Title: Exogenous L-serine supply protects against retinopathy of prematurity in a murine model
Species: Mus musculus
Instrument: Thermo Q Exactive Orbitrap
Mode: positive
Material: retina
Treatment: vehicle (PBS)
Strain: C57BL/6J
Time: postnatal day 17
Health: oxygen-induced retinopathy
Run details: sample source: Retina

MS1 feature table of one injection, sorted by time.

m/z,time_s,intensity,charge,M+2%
111.0553,116,1.2e5,-,-
126.1023,116,1.2e5,-,-
130.0608,116,1.2e5,-,-
145.0966,116,1.2e5,-,-
142.0607,116,1.2e5,-,-
100.0507,116,1.2e5,-,-
103.0867,116,1.2e5,-,-
163.0971,116,1.1e5,-,-
166.0968,116,1.1e5,-,-
181.1075,116,1.1e5,-,-
129.0656,116,1.1e5,-,-
87.0557,116,1.0e5,-,-
95.0606,116,9.7e4,-,-
193.1075,116,9.4e4,-,-
165.0764,116,9.2e4,-,-
130.0971,116,9.1e4,-,-
103.0503,116,8.8e4,-,-
143.0811,116,8.7e4,-,-
138.1021,116,8.5e4,-,-
111.0917,116,8.1e4,-,-
109.0761,116,7.7e4,-,-
168.1124,116,7.6e4,-,-
150.1020,116,7.2e4,-,-
164.0925,116,7.0e4,-,-
197.1023,116,6.8e4,-,-
141.0654,116,6.8e4,-,-
195.0868,116,6.8e4,-,-
168.0760,116,6.3e4,-,-
99.0667,116,6.3e4,-,-
132.0764,116,6.2e4,-,-
89.0713,116,6.0e4,-,-
127.0500,116,6.0e4,-,-
127.0612,116,5.8e4,-,-
115.0502,116,5.7e4,-,-
184.1072,116,5.4e4,-,-
129.1019,116,5.4e4,-,-
148.0864,116,5.4e4,-,-
169.0715,116,5.1e4,-,-
139.0861,116,5.1e4,-,-
134.0709,116,4.8e4,-,-
139.0610,116,4.5e4,-,-
175.0971,116,4.3e4,-,-
164.0812,116,4.2e4,-,-
99.0919,116,4.1e4,-,-
147.0758,116,4.1e4,-,-
155.0809,116,4.1e4,-,-
191.0918,116,4.0e4,-,-
114.0549,116,3.8e4,-,-
150.0657,116,3.8e4,-,-
91.0506,116,3.7e4,-,-
141.1019,116,3.6e4,-,-
187.0031,116,3.6e4,-,-
135.0662,116,3.5e4,-,-
161.0815,116,3.1e4,-,-
177.0762,116,2.9e4,-,-
89.0349,119,2.5e4,-,-
145.0138,120,3.8e4,-,-
105.9535,124,6.0e4,-,-
147.9832,125,7.3e4,-,-
103.9553,127,1.5e5,-,-
144.9497,128,3.6e4,-,-
103.9554,132,1.6e5,-,-
145.0130,133,3.7e4,-,-
224.0940,137,5.7e4,-,-
105.9535,137,5.6e4,-,-
144.9509,144,3.0e4,-,-
110.0714,148,2.6e5,-,-
102.0664,148,2.3e5,-,-
87.0557,148,2.2e5,-,-
75.0558,148,2.2e5,-,-
84.0561,148,2.1e5,-,-
117.0658,148,2.1e5,-,-
140.0814,148,2.0e5,-,-
97.0763,148,2.0e5,-,-
137.0818,148,1.5e5,-,-
113.0710,148,1.3e5,-,-
126.0660,148,1.3e5,-,-
89.0713,148,1.3e5,-,-
100.0508,148,1.2e5,-,-
116.0818,148,1.2e5,-,-
128.0816,148,1.1e5,-,-
103.0504,148,9.0e4,-,-
155.0921,148,8.7e4,-,-
91.0506,148,8.4e4,1,-
156.0762,148,7.5e4,-,-
154.0969,148,7.3e4,-,-
103.0868,148,7.0e4,-,-
115.0866,148,6.8e4,-,-
141.0767,148,6.8e4,-,-
131.0812,148,6.8e4,-,-
151.0974,148,6.5e4,-,-
89.0350,148,6.5e4,-,-
144.0764,148,6.0e4,-,-
99.0668,148,5.8e4,-,-
142.0607,148,5.6e4,-,-
167.0922,148,5.3e4,-,-
139.0975,148,4.9e4,-,-
129.0656,148,4.9e4,-,-
170.0918,148,4.6e4,-,-
153.0766,148,4.6e4,-,-
142.0971,148,4.1e4,-,-
123.0664,148,4.1e4,-,-
179.0920,148,3.6e4,-,-
115.0502,148,3.4e4,-,-
100.0396,148,3.4e4,-,-
124.0504,148,3.2e4,-,-
127.0613,148,3.1e4,-,-
141.0654,148,3.0e4,-,-
132.0765,148,3.0e4,-,-
163.0972,148,3.0e4,-,-
181.1077,148,2.8e4,-,-
145.0967,148,2.7e4,-,-
126.1024,148,2.6e4,-,-
165.0765,148,2.6e4,-,-
143.0812,148,2.5e4,-,-
123.9642,150,4.2e4,-,-
307.0264,150,3.9e4,-,-
229.0495,152,1.9e5,1,-
121.9661,152,9.7e4,-,-
239.0004,152,7.2e4,-,-
130.9663,152,4.5e4,-,-
145.9788,153,2.7e4,-,-
189.1227,155,1.5e5,-,-
152.0562,155,3.4e4,-,-
199.0081,155,3.2e4,-,-
197.9877,157,1.0e5,-,-
172.0962,157,3.4e4,-,-
217.1539,157,2.6e4,-,-
223.0445,158,1.1e5,-,-
291.0705,159,1.4e5,-,-
188.0368,159,9.0e4,-,-
249.0237,159,4.9e4,-,-
766.5569,159,4.4e4,1,-
908.5407,161,2.3e5,1,-
385.2726,161,1.4e5,1,-
577.5179,161,1.3e5,1,-
884.5416,161,1.2e5,1,24
313.2726,161,4.1e4,-,-
623.5020,161,3.1e4,-,-
603.5334,161,2.9e4,-,-
347.2417,161,2.7e4,-,-
599.5023,162,1.8e5,1,-
627.5336,162,1.7e5,1,-
876.5578,162,7.7e4,1,-
904.5887,162,6.9e4,1,-
812.5416,162,6.1e4,1,-
625.5179,162,5.5e4,-,-
419.3144,162,3.6e4,-,-
339.2884,162,3.2e4,-,-
859.5299,162,2.7e4,-,-
885.3646,162,2.6e4,-,-
532.4381,162,2.4e4,-,-
369.3504,163,5.0e4,-,-
654.3306,163,4.2e4,-,-
902.5730,163,3.6e4,-,-
467.1079,163,3.5e4,-,-
635.5430,163,2.4e4,-,-
87.0557,165,2.8e5,-,-
137.0819,165,2.7e5,-,-
102.0664,165,2.4e5,-,-
128.0817,165,1.7e5,-,-
475.0979,165,1.7e5,1,-
138.0659,165,1.4e5,-,-
111.0554,165,1.3e5,-,-
167.0923,165,1.2e5,-,-
153.0767,165,1.2e5,-,-
103.0504,165,1.1e5,-,-
124.0505,165,8.0e4,-,-
206.1027,165,7.9e4,-,-
96.0559,165,5.6e4,-,-
184.1076,165,5.3e4,-,-
99.0920,165,4.0e4,-,-
268.0308,165,3.7e4,-,-
150.0658,165,3.5e4,-,-
391.2831,165,3.1e4,-,-
151.0611,165,2.5e4,-,-
172.1558,165,2.4e4,-,-
135.0663,165,2.4e4,-,-
906.5973,166,1.2e5,1,-
467.1178,166,9.2e4,-,-
280.0308,166,5.7e4,-,-
469.1134,166,4.8e4,-,-
371.1001,166,4.7e4,-,-
352.3564,166,4.7e4,-,-
413.1739,166,3.1e4,-,-
447.3460,166,2.6e4,-,-
778.5364,168,2.5e5,1,-
428.0499,168,2.1e5,1,51
344.0749,168,1.9e5,1,47
312.3251,168,1.9e5,1,-
567.3696,168,1.5e5,1,-
830.5671,168,1.4e5,1,-
316.0437,168,1.4e5,-,-
330.0593,168,1.0e5,-,-
236.0589,168,1.0e5,-,-
663.4525,168,8.4e4,1,-
728.5208,168,6.8e4,-,-
318.0393,168,6.2e4,-,-
857.5852,168,6.1e4,-,-
680.4787,168,5.6e4,-,-
812.5196,168,5.3e4,-,-
768.5887,168,5.2e4,-,-
860.6120,168,5.1e4,-,-
427.3130,168,5.0e4,-,-
367.1156,168,4.6e4,-,-
332.0548,168,4.1e4,-,-
425.0505,168,3.7e4,-,-
788.5199,168,3.1e4,-,-
852.5514,168,3.1e4,-,-
864.5527,168,2.8e4,1,-
764.5569,168,2.8e4,-,-
364.2681,168,2.6e4,-,-
365.1198,170,2.5e5,-,-
704.5212,170,2.3e5,1,-
429.0393,170,2.1e5,-,-
678.5054,170,2.1e5,1,-
780.5523,170,2.1e5,1,-
804.5519,170,2.0e5,1,-
420.3096,170,1.4e5,-,-
790.5362,170,1.3e5,1,-
754.5365,170,1.2e5,1,-
388.0184,170,1.2e5,-,-
371.3144,170,1.1e5,-,-
858.5981,170,1.1e5,1,-
371.0728,170,1.0e5,-,-
324.3251,170,8.3e4,-,-
265.9786,170,7.6e4,-,-
658.5390,170,7.1e4,-,-
792.5873,170,6.2e4,1,-
352.3199,170,4.4e4,-,-
449.3260,170,4.1e4,-,-
310.3093,170,3.7e4,-,-
177.1633,170,3.5e4,-,-
814.5355,170,2.8e4,-,-
172.0742,170,2.4e4,-,-
756.5524,171,2.4e5,1,-
325.0885,171,1.6e5,-,-
192.1741,171,1.5e5,-,-
307.1893,171,1.3e5,-,-
222.0975,171,1.3e5,-,-
124.9997,171,1.1e5,-,-
183.1739,171,1.1e5,-,-
267.2099,171,9.8e4,-,-
281.1408,171,9.7e4,-,-
321.0572,171,9.0e4,-,-
343.9561,171,8.9e4,-,-
391.0041,171,8.4e4,-,-
329.2464,171,8.3e4,-,-
403.2833,171,7.4e4,-,-
749.5294,171,7.1e4,-,-
336.3250,171,7.0e4,-,-
766.5728,171,6.9e4,1,-
269.2255,171,6.5e4,-,-
379.2831,171,5.3e4,-,-
423.0550,171,5.3e4,-,-
327.2308,171,5.2e4,-,-
282.2780,171,5.1e4,-,-
384.9770,171,4.9e4,-,-
372.2886,171,4.7e4,-,-
420.3307,171,4.5e4,-,-
471.3391,171,4.5e4,-,-
431.0353,171,3.9e4,-,-
355.0688,171,3.7e4,-,-
396.3097,171,3.5e4,-,-
740.5208,171,3.3e4,-,-
128.1432,171,3.3e4,-,-
383.9866,171,3.2e4,-,-
115.5487,171,3.1e4,-,-
818.6029,171,2.5e4,-,-
263.9802,173,2.5e5,-,-
160.0244,173,1.7e5,-,-
294.2055,173,1.7e5,-,-
223.0629,173,1.3e5,-,-
299.2570,173,8.8e4,-,-
449.3473,173,7.9e4,-,-
383.0238,173,7.9e4,-,-
355.0381,173,7.2e4,-,-
279.1583,173,7.1e4,-,-
297.0815,173,6.4e4,-,-
794.6029,173,3.7e4,-,-
98.9844,174,2.5e5,-,-
221.1165,174,2.0e5,-,-
329.0040,174,1.9e5,-,-
421.3161,174,1.9e5,-,-
225.9473,174,1.7e5,-,-
281.0260,174,1.6e5,-,-
338.9612,174,1.5e5,-,-
327.0065,174,1.4e5,-,-
392.2531,174,1.1e5,-,-
352.3045,174,1.1e5,-,-
292.1025,174,8.8e4,-,-
271.2257,174,8.1e4,-,-
300.2888,174,6.8e4,-,-
396.3306,174,6.7e4,-,-
335.2780,174,6.5e4,-,-
331.0010,174,6.3e4,-,-
385.0193,174,6.1e4,-,-
279.2309,174,5.6e4,-,-
346.9416,174,5.6e4,-,-
280.2625,174,5.5e4,-,-
219.1737,174,5.0e4,-,-
616.4613,174,4.9e4,-,-
140.0104,174,4.7e4,-,-
235.1685,174,4.4e4,-,-
84.0812,174,4.1e4,-,-
440.3568,174,4.0e4,-,-
281.2465,174,3.8e4,-,-
305.2465,174,3.2e4,-,-
357.0361,174,3.2e4,-,-
147.1165,174,3.0e4,-,-
117.0658,176,2.7e5,-,-
137.0819,176,2.5e5,-,-
121.0283,176,2.4e5,-,-
114.0662,176,2.4e5,-,-
113.0709,176,2.1e5,-,-
128.0816,176,1.9e5,-,-
286.9789,176,1.8e5,-,-
126.0660,176,1.7e5,-,-
261.9766,176,1.6e5,-,-
156.0763,176,1.4e5,-,-
154.0970,176,1.4e5,-,-
152.0814,176,1.4e5,-,-
89.0713,176,1.3e5,-,-
170.0920,176,1.3e5,-,-
100.0508,176,1.3e5,-,-
138.0658,176,1.2e5,-,-
235.1321,176,1.2e5,-,-
155.0922,176,1.2e5,-,-
300.0124,176,1.2e5,-,-
218.9548,176,1.1e5,-,-
95.0607,176,1.1e5,-,-
91.0505,176,1.0e5,-,-
153.0766,176,9.8e4,-,-
125.0820,176,9.5e4,-,-
129.0655,176,9.5e4,-,-
103.0504,176,9.0e4,-,-
300.9254,176,8.7e4,-,-
99.0668,176,7.3e4,-,-
303.2308,176,7.2e4,-,-
112.0757,176,7.0e4,-,-
88.0509,176,7.0e4,-,-
141.0655,176,6.4e4,-,-
115.0507,176,5.9e4,-,-
302.0077,176,5.8e4,-,-
174.0855,176,5.7e4,-,-
127.0612,176,5.6e4,-,-
260.1669,176,5.6e4,-,-
127.0501,176,5.1e4,-,-
195.0870,176,4.6e4,-,-
164.0927,176,3.3e4,-,-
250.0984,178,2.5e5,-,-
387.1916,178,2.3e5,1,-
240.9945,178,1.8e5,-,-
298.9298,178,1.5e5,-,-
277.1788,178,1.4e5,-,-
310.9752,178,1.1e5,-,-
236.1125,178,9.7e4,-,-
119.0855,178,9.4e4,-,-
171.1374,178,8.5e4,-,-
163.1112,178,7.7e4,-,-
357.9549,178,7.6e4,-,-
90.0181,178,7.6e4,-,-
337.9532,178,7.4e4,-,-
263.1996,178,7.2e4,-,-
121.1011,178,6.9e4,-,-
240.1948,178,6.7e4,-,-
195.9371,178,5.7e4,-,-
220.9502,178,5.5e4,-,-
217.1217,178,5.5e4,-,-
339.9490,178,4.9e4,-,-
135.0801,178,4.4e4,-,-
383.0135,178,4.1e4,-,-
193.1580,180,2.8e5,1,-
120.1019,180,2.7e5,-,-
95.0858,180,2.7e5,-,-
102.0664,180,2.6e5,-,-
297.9219,180,2.4e5,-,-
175.1475,180,2.4e5,-,-
211.1685,180,2.1e5,-,-
270.9442,180,2.0e5,-,-
109.1012,180,1.8e5,-,-
91.0546,180,1.7e5,-,-
104.1071,180,1.6e5,-,-
239.1270,180,1.4e5,-,-
246.1509,180,1.4e5,-,-
299.9176,180,1.3e5,-,-
172.1689,180,1.3e5,-,-
127.0864,180,1.3e5,-,-
136.0866,180,1.3e5,-,-
103.0867,180,1.2e5,-,-
163.0748,180,1.1e5,-,-
181.1217,180,1.1e5,-,-
133.1008,180,9.4e4,-,-
81.0703,180,8.1e4,-,-
102.0916,180,6.7e4,-,-
181.1077,180,5.6e4,-,-
209.1528,180,5.6e4,-,-
135.1165,180,5.5e4,-,-
78.3640,180,5.5e4,-,-
109.0761,180,5.0e4,-,-
